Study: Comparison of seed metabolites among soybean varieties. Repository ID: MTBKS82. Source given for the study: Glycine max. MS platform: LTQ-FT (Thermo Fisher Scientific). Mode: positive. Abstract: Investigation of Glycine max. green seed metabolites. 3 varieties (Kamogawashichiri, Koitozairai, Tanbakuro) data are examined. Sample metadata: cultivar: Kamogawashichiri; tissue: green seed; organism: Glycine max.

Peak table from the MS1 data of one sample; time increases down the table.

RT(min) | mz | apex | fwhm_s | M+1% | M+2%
23.49 | 773.549 | 1.0e4 | 34 | - | -
23.49 | 980.188 | 1.0e4 | 15 | 171 | -
23.49 | 965.933 | 8.2e3 | 28 | - | -
23.49 | 967.187 | 8.1e3 | 10 | - | -
23.49 | 772.948 | 7.0e3 | 23 | - | -
23.54 | 773.750 | 1.0e4 | 20 | - | -
23.54 | 865.186 | 1.0e4 | 8 | - | -
23.58 | 921.398 | 3.2e4 | 7 | - | -
23.58 | 478.228 | 3.1e4 | 10 | 30 | -
23.58 | 938.423 | 2.1e4 | 10 | 38 | -
23.58 | 443.191 | 1.1e4 | 10 | - | -
23.58 | 876.793 | 8.8e3 | 12 | - | -
23.58 | 877.192 | 8.8e3 | 10 | - | -
23.58 | 865.387 | 8.6e3 | 10 | - | -
23.58 | 876.992 | 8.3e3 | 10 | - | -
23.62 | 876.592 | 8.0e3 | 10 | - | -
23.66 | 521.130 | 5.1e4 | 12 | 6 | -
23.66 | 1217.597 | 2.6e4 | 12 | 65 | -
23.70 | 1215.581 | 1.6e4 | 10 | - | -
23.70 | 522.132 | 7.2e3 | 10 | - | -
23.74 | 1246.553 | 9.3e3 | 8 | - | -
23.74 | 1245.653 | 8.7e3 | 8 | - | -
23.78 | 1245.594 | 6.9e4 | 11 | 74 | 29
23.78 | 623.300 | 3.9e4 | 11 | 91 | -
23.78 | 1107.561 | 1.4e4 | 11 | 65 | -
23.78 | 1247.098 | 9.8e3 | 8 | 204 | -
23.78 | 535.218 | 8.6e3 | 11 | - | -
23.83 | 667.307 | 1.7e4 | 8 | - | -
23.87 | 848.392 | 1.2e4 | 8 | - | -
23.92 | 1091.566 | 8.3e3 | 8 | - | -
23.96 | 945.507 | 4.3e4 | 11 | 56 | -
23.96 | 1215.581 | 3.5e4 | 11 | 79 | 30
23.96 | 1337.639 | 2.7e4 | 11 | 73 | -
23.96 | 235.180 | 1.5e4 | 125 | 19 | -
23.96 | 943.528 | 1.1e4 | 11 | - | -
23.96 | 608.293 | 7.6e3 | 8 | - | -
24.05 | 380.032 | 8.7e3 | 31 | - | -
24.05 | 1105.581 | 8.0e3 | 8 | 58 | -
24.05 | 1121.576 | 8.0e3 | 13 | - | -
24.19 | 1353.636 | 1.5e4 | 11 | 74 | -
